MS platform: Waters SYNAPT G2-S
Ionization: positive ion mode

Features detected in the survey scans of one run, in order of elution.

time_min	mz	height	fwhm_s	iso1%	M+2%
19.76	290.1747	3.7e2	113	-	-
19.76	351.0993	3.6e2	97	-	-
19.76	523.5998	3.0e2	85	-	-
19.84	362.3683	5.4e2	138	-	-
19.84	211.1806	4.5e2	122	-	-
19.84	162.0916	4.4e2	251	-	-
19.84	634.4511	2.5e2	35	-	-
19.84	768.7020	2.5e2	41	-	-
19.84	311.2951	2.1e2	33	-	-
19.90	292.1892	4.1e2	88	-	-
19.98	283.0491	6.9e2	72	-	-
19.98	371.3256	3.5e2	78	-	-
19.98	817.6637	3.2e2	23	-	-
19.98	270.3152	3.1e2	40	-	-
19.98	389.2507	2.9e2	73	-	-
19.98	632.1092	2.6e2	45	-	-
20.04	782.1439	8.7e2	25	37	-
20.04	343.2953	6.0e2	97	-	-
20.04	129.1026	5.0e2	81	-	-
20.04	375.2147	4.7e2	122	-	-
20.04	210.1777	3.8e2	52	-	-
20.04	212.1634	3.7e2	56	-	-
20.04	151.1238	3.5e2	28	-	-
20.04	831.6814	3.1e2	35	-	-
20.04	210.2031	3.0e2	48	-	-
20.04	413.2655	2.6e2	25	-	-
20.04	526.4298	2.6e2	48	-	-
20.10	349.1847	4.8e2	81	-	-
20.10	614.1878	4.7e2	57	-	-
20.10	753.2348	4.7e2	93	-	-
20.10	311.2041	3.8e2	28	-	-
20.10	315.1778	3.0e2	36	-	-
20.10	815.6327	2.2e2	32	-	-
20.18	689.2064	5.7e2	33	-	-
20.18	354.2856	4.9e2	37	-	-
20.18	170.1298	4.3e2	126	-	-
20.18	824.7588	4.2e2	68	-	-
20.18	808.7407	4.0e2	36	-	-
20.18	210.1598	3.7e2	65	-	-
20.18	788.6028	3.5e2	33	-	-
20.18	227.2014	3.3e2	28	-	-
20.18	135.0800	3.3e2	97	-	-
20.18	262.1800	2.9e2	56	-	-
20.18	123.0551	2.4e2	32	-	-
20.23	111.0917	6.1e2	48	-	-
20.23	193.1410	3.2e2	37	-	-
20.23	307.2012	3.1e2	37	-	-
20.31	849.7647	5.0e2	25	-	-
20.31	376.3565	4.3e2	185	-	-
20.31	681.4926	3.4e2	43	-	-
20.31	320.2932	3.2e2	33	-	-
20.31	329.1921	2.8e2	81	-	-
20.31	728.5871	2.5e2	73	-	-
20.37	341.0202	9.0e2	36	-	-
20.37	461.1907	4.4e2	32	-	-
20.37	479.2756	3.6e2	25	-	-
20.37	373.2187	3.5e2	60	-	-
20.37	371.1026	2.9e2	68	-	-
20.37	389.3936	2.6e2	25	-	-
20.45	728.2137	4.1e2	25	-	-
20.45	820.7334	3.6e2	85	-	-
20.51	608.3840	5.4e2	97	-	-
20.51	729.2280	4.0e2	33	-	-
20.51	533.3429	3.9e2	48	-	-
20.51	516.5375	3.9e2	68	-	-
20.51	483.2204	3.2e2	56	-	-
20.51	740.4678	2.6e2	40	-	-
20.57	727.2258	1.4e3	146	-	-
20.57	117.1134	5.0e2	48	-	-
20.57	551.4957	2.9e2	28	-	-
20.57	137.1068	2.2e2	17	-	-
20.65	723.5002	5.6e2	57	-	-
20.65	343.0160	4.0e2	101	-	-
20.65	325.2115	3.0e2	45	-	-
20.65	711.2138	2.8e2	33	-	-
20.65	256.2629	2.8e2	32	-	-
20.65	603.5349	2.5e2	28	-	-
20.65	457.3033	2.5e2	37	-	-
20.70	155.0872	5.5e2	90	-	-
20.70	805.2408	5.3e2	97	-	-
20.70	825.7689	2.6e2	48	-	-
20.78	728.2280	7.1e2	73	-	-
20.78	723.5123	5.4e2	72	-	-
20.78	252.1706	4.3e2	130	-	-
20.78	149.0828	3.4e2	101	-	-
20.78	181.0341	2.8e2	37	-	-
20.78	811.7576	2.6e2	61	-	-
20.78	388.2541	2.6e2	20	-	-
20.78	750.5545	2.6e2	32	-	-
20.84	546.3983	3.6e2	37	-	-
20.84	402.4084	3.1e2	45	-	-
20.84	591.3850	2.9e2	73	-	-
20.92	209.2043	6.5e2	20	-	-
20.92	270.3155	3.1e2	57	-	-
20.92	680.4791	2.6e2	45	-	-
20.98	496.4208	3.3e2	60	-	-
21.04	363.3124	3.9e2	48	-	-
21.04	227.2010	3.7e2	48	-	-
21.04	672.5220	3.3e2	37	-	-
21.04	198.1855	2.1e2	37	-	-
